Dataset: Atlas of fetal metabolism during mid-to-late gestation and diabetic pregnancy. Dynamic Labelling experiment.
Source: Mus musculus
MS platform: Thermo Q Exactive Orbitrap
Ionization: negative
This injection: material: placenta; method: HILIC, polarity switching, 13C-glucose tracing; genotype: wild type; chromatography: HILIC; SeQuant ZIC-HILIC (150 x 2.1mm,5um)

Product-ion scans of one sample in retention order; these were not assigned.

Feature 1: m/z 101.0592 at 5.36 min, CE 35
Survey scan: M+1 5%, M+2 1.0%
> 56.994 13
> 60.992 6
> 71.012 1
> 72.900 1
> 80.010 1
> 101.059 100

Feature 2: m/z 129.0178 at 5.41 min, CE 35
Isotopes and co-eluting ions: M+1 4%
> 55.018 5
> 57.033 25
> 58.992 100
> 67.017 82
> 68.994 92
> 71.012 21
> 73.028 5
> 80.920 5
> 83.012 6
> 83.086 5
> 85.028 52
> 99.007 9
> 129.017 24

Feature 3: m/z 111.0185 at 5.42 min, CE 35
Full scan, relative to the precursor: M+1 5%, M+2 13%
> 53.965 2
> 58.985 2
> 68.002 3
> 83.012 17
> 83.049 4
> 111.018 100

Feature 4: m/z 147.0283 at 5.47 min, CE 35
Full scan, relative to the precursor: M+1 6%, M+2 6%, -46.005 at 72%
> 59.012 48
> 71.012 35
> 75.008 33
> 85.028 60
> 86.057 28
> 87.007 58
> 120.130 23
> 129.018 40
> 147.028 100

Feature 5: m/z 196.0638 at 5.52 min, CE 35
> 50.050 4
> 56.996 4
> 78.957 11
> 79.956 20
> 117.945 5
> 152.037 6
> 152.089 6
> 196.063 100

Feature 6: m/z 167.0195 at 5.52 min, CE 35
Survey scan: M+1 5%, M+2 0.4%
> 69.008 3
> 79.956 1
> 96.019 8
> 97.003 2
> 124.014 62
> 142.024 2
> 167.020 100

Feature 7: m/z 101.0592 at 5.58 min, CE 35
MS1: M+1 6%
> 59.012 100
> 76.413 95
> 82.708 94
> 82.796 95
> 94.761 99

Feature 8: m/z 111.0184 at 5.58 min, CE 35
> 68.994 100
> 76.968 17
> 94.979 11
> 102.931 13

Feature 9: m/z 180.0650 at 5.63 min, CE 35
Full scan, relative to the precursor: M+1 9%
> 72.008 36
> 74.023 6
> 93.033 22
> 106.041 3
> 107.048 2
> 119.049 61
> 134.059 3
> 163.039 100
> 180.065 100

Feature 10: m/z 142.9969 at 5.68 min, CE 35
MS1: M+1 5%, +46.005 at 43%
> 59.012 4
> 71.012 100
> 72.991 3
> 83.012 3
> 83.049 4
> 87.007 26
> 99.007 5
> 101.059 5
> 112.986 4
> 115.002 59
> 118.040 7

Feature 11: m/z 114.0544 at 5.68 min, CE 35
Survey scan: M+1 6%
> 66.033 2
> 86.023 1
> 114.054 100

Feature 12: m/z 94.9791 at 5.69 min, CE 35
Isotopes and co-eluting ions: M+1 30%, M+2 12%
> 76.968 100
> 94.979 55

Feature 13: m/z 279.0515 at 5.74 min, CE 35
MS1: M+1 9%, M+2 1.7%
> 61.009 11
> 99.007 58
> 100.864 1
> 101.003 9
> 117.018 2
> 135.028 3
> 143.014 4
> 161.025 59
> 166.011 1
> 176.981 1
> 201.020 3
> 204.976 3
> 219.031 4
> 279.052 100

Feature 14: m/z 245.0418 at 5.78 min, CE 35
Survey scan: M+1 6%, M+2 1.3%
> 78.957 38
> 94.923 3
> 96.968 3
> 152.994 100
> 171.005 49
> 245.042 49

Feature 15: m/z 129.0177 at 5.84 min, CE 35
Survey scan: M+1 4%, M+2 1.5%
> 57.033 26
> 58.992 100
> 65.985 4
> 67.017 81
> 68.994 90
> 71.012 7
> 72.992 5
> 83.012 6
> 83.049 7
> 85.028 35
> 85.064 5
> 99.007 7
> 125.897 5
> 129.017 24

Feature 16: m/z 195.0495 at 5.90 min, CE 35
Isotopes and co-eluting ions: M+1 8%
> 56.994 7
> 59.012 6
> 71.012 8
> 72.992 8
> 75.007 100
> 85.028 5
> 87.007 11
> 89.023 17
> 99.007 5
> 129.018 15
> 138.940 6
> 156.951 6
> 177.039 24
> 195.049 73

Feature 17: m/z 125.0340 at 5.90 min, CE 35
> 81.044 100
> 96.992 19
> 125.034 25

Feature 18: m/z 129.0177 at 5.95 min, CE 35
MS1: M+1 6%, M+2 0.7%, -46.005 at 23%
> 59.012 23
> 59.984 52
> 74.023 57
> 85.028 33
> 87.044 100
> 87.055 88
> 108.914 31

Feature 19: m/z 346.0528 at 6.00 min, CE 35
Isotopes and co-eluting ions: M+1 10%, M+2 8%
> 78.957 4
> 87.007 100
> 100.039 63
> 101.852 3
> 207.999 4
> 217.255 4

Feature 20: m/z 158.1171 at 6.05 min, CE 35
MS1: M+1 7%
> 102.027 1
> 128.070 1
> 158.117 100

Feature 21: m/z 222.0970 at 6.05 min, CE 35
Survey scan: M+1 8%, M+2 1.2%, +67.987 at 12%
> 57.033 5
> 59.012 9
> 59.984 7
> 60.992 100
> 71.012 11
> 73.028 40
> 79.956 2
> 83.012 4
> 87.007 6
> 101.023 38
> 130.049 12
> 166.053 19
> 168.809 2

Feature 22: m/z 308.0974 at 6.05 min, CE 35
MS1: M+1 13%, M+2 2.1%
> 87.007 100
> 98.060 15
> 170.044 12

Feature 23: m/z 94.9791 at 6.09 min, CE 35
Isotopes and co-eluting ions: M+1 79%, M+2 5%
> 76.968 100
> 94.979 60

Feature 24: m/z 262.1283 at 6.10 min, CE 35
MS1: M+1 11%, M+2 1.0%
> 57.033 6
> 59.012 7
> 71.012 19
> 73.028 12
> 83.012 6
> 101.023 100
> 124.006 4
> 146.081 15

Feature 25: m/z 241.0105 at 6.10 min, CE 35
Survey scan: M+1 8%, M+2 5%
> 57.033 6
> 71.012 19
> 73.028 12
> 74.966 4
> 83.012 7
> 97.982 3
> 101.023 100
> 112.999 3
> 132.936 3
> 153.031 7

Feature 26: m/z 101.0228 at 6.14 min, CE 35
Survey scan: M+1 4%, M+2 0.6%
> 58.701 56
> 59.012 100
> 67.584 54
> 69.215 60
> 73.149 63
> 91.185 69

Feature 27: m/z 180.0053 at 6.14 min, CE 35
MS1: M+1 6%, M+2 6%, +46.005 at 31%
> 79.956 7
> 89.023 2
> 101.023 3
> 124.006 100

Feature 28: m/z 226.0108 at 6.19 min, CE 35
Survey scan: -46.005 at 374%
> 78.957 20
> 87.007 100
> 100.039 53
> 126.002 30
> 128.070 71
> 154.026 26

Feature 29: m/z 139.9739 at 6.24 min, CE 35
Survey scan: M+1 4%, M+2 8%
> 51.900 20
> 60.991 22
> 70.028 64
> 73.028 40
> 95.984 100
> 97.003 25
> 113.933 38
> 115.119 22
> 126.937 22

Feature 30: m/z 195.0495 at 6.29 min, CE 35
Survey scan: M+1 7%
> 59.012 10
> 71.012 7
> 72.992 6
> 75.007 100
> 85.028 6
> 87.007 9
> 89.023 20
> 99.007 5
> 111.007 3
> 129.018 23
> 141.017 3
> 159.028 5
> 177.039 24
> 195.049 73

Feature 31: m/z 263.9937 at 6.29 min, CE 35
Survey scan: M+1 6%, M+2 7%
> 79.956 6
> 124.006 100

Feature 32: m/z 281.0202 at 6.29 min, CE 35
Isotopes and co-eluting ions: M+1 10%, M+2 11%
> 72.008 3
> 79.956 4
> 118.049 11
> 124.006 100

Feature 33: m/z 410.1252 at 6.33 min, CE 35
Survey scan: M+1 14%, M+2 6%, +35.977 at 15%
> 79.956 4
> 124.006 100
> 126.002 4

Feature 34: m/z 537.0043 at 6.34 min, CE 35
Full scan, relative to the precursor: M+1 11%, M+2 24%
> 124.006 100
> 286.977 5

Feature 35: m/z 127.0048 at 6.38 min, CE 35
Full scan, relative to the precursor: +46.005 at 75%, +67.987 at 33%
> 57.033 18
> 58.992 100
> 67.017 66
> 68.994 78
> 71.012 11
> 83.012 8
> 85.028 16
> 113.148 5

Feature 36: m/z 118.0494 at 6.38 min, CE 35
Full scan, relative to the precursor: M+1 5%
> 72.008 100
> 74.023 96
> 118.049 41

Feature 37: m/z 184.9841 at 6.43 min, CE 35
> 55.974 24
> 57.075 30
> 57.974 28
> 85.028 97
> 87.007 38
> 113.059 28
> 114.957 100
> 140.052 31
> 141.090 57
> 167.823 28

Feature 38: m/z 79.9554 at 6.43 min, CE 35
> 79.956 100

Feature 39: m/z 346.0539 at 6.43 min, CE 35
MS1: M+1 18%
> 78.957 100
> 87.007 4
> 96.968 38
> 100.039 2
> 124.006 3
> 134.046 15
> 138.978 3
> 150.978 5
> 192.989 3
> 210.998 2
> 346.054 4

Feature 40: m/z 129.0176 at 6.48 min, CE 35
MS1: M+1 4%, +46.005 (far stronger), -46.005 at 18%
> 56.028 19
> 59.995 17
> 65.013 25
> 74.023 100
> 86.023 25

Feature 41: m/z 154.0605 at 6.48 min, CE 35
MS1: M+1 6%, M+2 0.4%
> 67.029 3
> 72.007 6
> 80.036 4
> 81.044 5
> 93.044 37
> 95.023 1
> 108.055 6
> 109.039 4
> 110.071 16
> 118.039 2
> 136.050 7
> 137.034 35
> 154.061 100

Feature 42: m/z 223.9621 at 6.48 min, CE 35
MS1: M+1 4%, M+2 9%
> 79.956 4
> 124.006 100

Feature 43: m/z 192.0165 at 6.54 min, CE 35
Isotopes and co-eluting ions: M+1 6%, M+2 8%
> 59.013 23
> 71.012 32
> 72.992 40
> 78.958 43
> 80.036 45
> 81.040 64
> 81.044 57
> 82.048 100
> 109.060 21
> 112.026 29
> 113.023 50
> 113.030 41

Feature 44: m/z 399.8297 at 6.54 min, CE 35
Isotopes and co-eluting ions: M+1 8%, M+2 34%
> 79.956 8
> 124.006 100

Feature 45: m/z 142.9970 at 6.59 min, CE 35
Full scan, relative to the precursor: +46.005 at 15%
> 56.994 22
> 71.012 98
> 83.012 12
> 83.049 12
> 84.044 22
> 87.007 28
> 101.059 30
> 101.070 17
> 109.039 29
> 115.002 74
> 118.040 29
> 125.033 19
> 127.050 100
> 128.034 48

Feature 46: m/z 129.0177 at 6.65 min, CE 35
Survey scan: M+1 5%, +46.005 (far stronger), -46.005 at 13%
> 58.028 4
> 59.984 2
> 70.028 31
> 71.012 4
> 71.024 11
> 72.007 14
> 86.023 2
> 87.043 3
> 95.024 19
> 111.018 4
> 113.034 65
> 114.018 100

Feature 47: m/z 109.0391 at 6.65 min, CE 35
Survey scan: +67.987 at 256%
> 63.151 8
> 65.637 8
> 66.232 8
> 71.012 13
> 75.688 7
> 76.000 7
> 83.012 100

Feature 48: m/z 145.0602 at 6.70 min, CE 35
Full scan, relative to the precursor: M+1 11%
> 72.008 5
> 74.023 8
> 82.028 3
> 84.044 20
> 86.023 3
> 97.039 4
> 98.023 5
> 101.071 16
> 107.023 5
> 109.039 21
> 125.034 14
> 127.050 82
> 128.034 38
> 145.060 100

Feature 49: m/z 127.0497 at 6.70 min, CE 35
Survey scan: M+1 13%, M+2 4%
> 57.033 19
> 58.992 100
> 67.017 40
> 68.994 66
> 71.013 9
> 72.992 6
> 76.076 4
> 83.012 9
> 85.028 10
> 111.044 5

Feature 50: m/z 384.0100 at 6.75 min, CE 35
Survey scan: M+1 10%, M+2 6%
> 78.957 21
> 96.968 3
> 124.006 3
> 134.046 100
> 135.049 3
> 183.016 40
> 192.017 20
> 192.989 4
> 198.022 2
> 211.001 2
> 242.102 3
> 270.864 2
> 323.875 2
> 325.360 2

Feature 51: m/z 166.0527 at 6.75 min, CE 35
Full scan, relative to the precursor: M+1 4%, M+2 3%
> 79.956 37
> 80.964 5
> 136.006 1
> 166.053 100

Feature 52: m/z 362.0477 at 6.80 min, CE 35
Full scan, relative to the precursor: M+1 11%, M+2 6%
> 74.023 2
> 87.007 7
> 88.039 2
> 116.034 100

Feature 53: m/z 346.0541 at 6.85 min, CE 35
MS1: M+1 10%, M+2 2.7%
> 78.958 100
> 96.968 36
> 116.034 4
> 134.046 16
> 138.979 3
> 150.979 4
> 211.000 3
> 346.054 4

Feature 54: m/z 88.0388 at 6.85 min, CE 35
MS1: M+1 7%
> 71.012 1
> 88.039 100

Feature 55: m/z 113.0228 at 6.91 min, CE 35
> 59.012 20
> 59.984 24
> 71.012 61
> 71.049 44
> 86.031 28
> 87.007 100
> 87.035 25
> 87.055 16

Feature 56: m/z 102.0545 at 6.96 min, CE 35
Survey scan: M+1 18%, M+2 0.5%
> 72.008 100
> 74.023 94

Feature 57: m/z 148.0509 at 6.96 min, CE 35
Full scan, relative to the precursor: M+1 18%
> 71.012 4
> 78.957 5
> 103.058 5
> 104.061 100
> 105.065 73
> 131.044 90
> 132.047 2

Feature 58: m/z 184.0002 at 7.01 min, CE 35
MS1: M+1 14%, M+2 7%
> 87.967 1
> 98.023 1
> 100.039 6
> 128.034 1
> 128.053 1
> 156.006 1
> 165.990 2
> 184.000 100

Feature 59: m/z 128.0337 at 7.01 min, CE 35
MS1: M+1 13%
> 74.893 1
> 82.028 3
> 128.034 100

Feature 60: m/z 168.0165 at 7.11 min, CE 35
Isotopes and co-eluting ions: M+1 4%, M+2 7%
> 81.952 3
> 86.023 6
> 88.039 100
> 96.979 3
> 98.023 2
> 100.039 16
> 141.989 3
> 168.016 12

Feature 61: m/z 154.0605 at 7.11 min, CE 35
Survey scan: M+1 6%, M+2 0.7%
> 67.029 3
> 72.008 6
> 78.958 2
> 80.037 2
> 81.044 6
> 93.044 35
> 108.055 6
> 109.039 4
> 110.071 14
> 118.040 2
> 136.050 5
> 137.034 32
> 151.037 1
> 154.061 100

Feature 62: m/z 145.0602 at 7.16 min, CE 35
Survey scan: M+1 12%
> 58.028 4
> 71.012 4
> 72.008 7
> 74.023 7
> 82.028 5
> 84.044 22
> 98.023 5
> 101.070 18
> 107.023 4
> 109.039 23
> 125.034 18
> 127.050 90
> 128.034 40
> 145.060 100

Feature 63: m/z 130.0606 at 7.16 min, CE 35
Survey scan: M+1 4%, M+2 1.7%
> 88.039 100

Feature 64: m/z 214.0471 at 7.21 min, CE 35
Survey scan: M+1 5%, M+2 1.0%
> 78.957 67
> 140.010 100
> 152.994 24
> 171.005 2
> 214.047 36

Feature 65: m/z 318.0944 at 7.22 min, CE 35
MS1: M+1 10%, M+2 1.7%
> 60.992 26
> 78.957 59
> 88.039 22
> 96.968 11
> 122.984 4
> 124.999 36
> 130.060 5
> 152.994 27
> 171.005 100
> 181.026 4
> 182.057 14
> 197.020 29
> 226.048 11
> 256.094 5

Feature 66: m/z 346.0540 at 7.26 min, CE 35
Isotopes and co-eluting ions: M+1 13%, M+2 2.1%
> 78.957 100
> 88.039 2
> 96.968 36
> 116.034 7
> 134.046 16
> 138.978 2
> 150.979 5
> 152.043 2
> 192.990 3
> 211.000 2
> 346.054 5

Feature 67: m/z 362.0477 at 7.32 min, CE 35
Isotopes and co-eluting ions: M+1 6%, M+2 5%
> 87.007 9
> 87.955 3
> 106.872 3
> 116.034 100
> 168.027 16
> 175.796 3
> 184.000 13
> 239.166 3
> 240.289 3
> 289.323 3

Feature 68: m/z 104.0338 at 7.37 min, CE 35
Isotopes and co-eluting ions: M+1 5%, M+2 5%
> 72.008 98
> 74.023 100
> 104.034 66

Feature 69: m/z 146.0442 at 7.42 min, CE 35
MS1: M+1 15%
> 102.054 100
> 128.034 52
> 146.044 41

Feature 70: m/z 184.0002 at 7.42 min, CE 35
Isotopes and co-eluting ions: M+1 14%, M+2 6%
> 78.958 1
> 80.962 1
> 100.039 6
> 100.866 1
> 128.033 1
> 165.990 2
> 184.000 100

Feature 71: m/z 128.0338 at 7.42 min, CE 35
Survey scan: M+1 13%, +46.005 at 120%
> 53.004 1
> 82.028 3
> 128.034 100

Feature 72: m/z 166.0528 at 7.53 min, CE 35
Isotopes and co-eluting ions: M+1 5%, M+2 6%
> 78.957 1
> 79.956 37
> 80.964 3
> 166.053 100

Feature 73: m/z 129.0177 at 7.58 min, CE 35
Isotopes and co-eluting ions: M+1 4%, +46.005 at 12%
> 60.070 15
> 65.013 17
> 70.028 21
> 85.028 19
> 87.044 100
> 88.039 20
> 89.013 23
> 113.034 54
> 114.018 49

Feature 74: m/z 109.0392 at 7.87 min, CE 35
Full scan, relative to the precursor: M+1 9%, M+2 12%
> 54.121 9
> 69.208 9
> 78.958 100
> 83.012 62
> 101.124 12
> 104.701 11

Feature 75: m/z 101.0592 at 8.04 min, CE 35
> 57.033 100
> 59.012 86
> 73.967 26
> 78.958 58

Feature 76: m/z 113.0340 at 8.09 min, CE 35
> 51.903 10
> 68.994 100
> 69.033 15
> 85.028 75
> 113.034 44

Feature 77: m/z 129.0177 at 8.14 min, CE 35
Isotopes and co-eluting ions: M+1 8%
> 56.076 25
> 73.028 31
> 85.028 31
> 85.999 34
> 86.031 100
> 87.035 86
> 87.044 69
> 103.030 67
> 114.018 44

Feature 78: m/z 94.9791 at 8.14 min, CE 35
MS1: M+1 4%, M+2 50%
> 76.969 100
> 94.979 58

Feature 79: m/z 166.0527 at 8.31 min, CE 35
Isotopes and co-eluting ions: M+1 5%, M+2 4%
> 79.956 37
> 80.964 3
> 121.028 1
> 122.031 9
> 166.053 100

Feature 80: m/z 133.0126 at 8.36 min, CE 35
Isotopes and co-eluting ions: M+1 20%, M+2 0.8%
> 71.012 42
> 72.992 9
> 89.023 7
> 115.002 100
> 133.013 38

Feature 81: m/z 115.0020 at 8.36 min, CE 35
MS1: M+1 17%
> 71.012 100
> 115.002 14

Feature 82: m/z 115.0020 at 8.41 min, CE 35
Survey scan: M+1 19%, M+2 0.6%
> 59.012 3
> 60.992 37
> 71.012 10
> 71.049 3
> 72.016 86
> 72.968 8
> 73.019 100
> 73.028 39
> 76.103 4
> 95.984 5
> 99.924 5

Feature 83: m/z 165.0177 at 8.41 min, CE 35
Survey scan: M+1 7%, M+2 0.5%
> 60.942 9
> 68.994 98
> 73.031 8
> 78.958 17
> 79.956 100
> 80.955 14
> 83.032 10
> 121.028 13
> 123.032 18
> 140.021 8
> 143.191 10

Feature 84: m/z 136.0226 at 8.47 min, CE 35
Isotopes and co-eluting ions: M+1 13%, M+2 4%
> 73.019 27
> 73.995 6
> 74.022 17
> 74.998 6
> 75.007 8
> 76.011 8
> 91.029 4
> 92.033 3
> 109.940 16
> 118.012 100
> 136.022 40

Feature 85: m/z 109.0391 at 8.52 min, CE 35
> 60.923 28
> 70.905 27
> 76.094 31
> 78.958 100
> 83.012 42

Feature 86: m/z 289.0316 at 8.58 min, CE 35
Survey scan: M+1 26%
> 78.957 19
> 96.968 100
> 138.978 4
> 199.001 4

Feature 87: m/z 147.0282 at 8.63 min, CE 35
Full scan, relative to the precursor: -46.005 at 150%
> 85.028 60
> 87.007 45
> 129.018 58
> 147.028 100

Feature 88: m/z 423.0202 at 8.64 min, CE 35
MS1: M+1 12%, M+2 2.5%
> 61.009 6
> 71.012 3
> 99.007 29
> 101.004 8
> 143.014 6
> 161.025 29
> 189.020 5
> 261.041 6
> 279.021 5
> 279.052 100
> 307.046 34
> 364.085 5
> 392.903 4

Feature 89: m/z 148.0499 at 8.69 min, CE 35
> 62.498 61
> 66.378 61
> 73.529 61
> 82.478 77
> 94.890 67
> 96.604 85
> 106.040 100
> 117.651 67
> 133.626 71

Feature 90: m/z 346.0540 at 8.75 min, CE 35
> 66.042 4
> 77.994 6
> 78.957 100
> 96.968 38
> 122.073 6
> 128.034 13
> 134.046 15

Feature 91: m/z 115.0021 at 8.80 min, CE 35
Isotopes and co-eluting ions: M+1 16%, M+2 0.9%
> 71.012 100
> 71.049 5
> 102.051 3
> 115.002 9
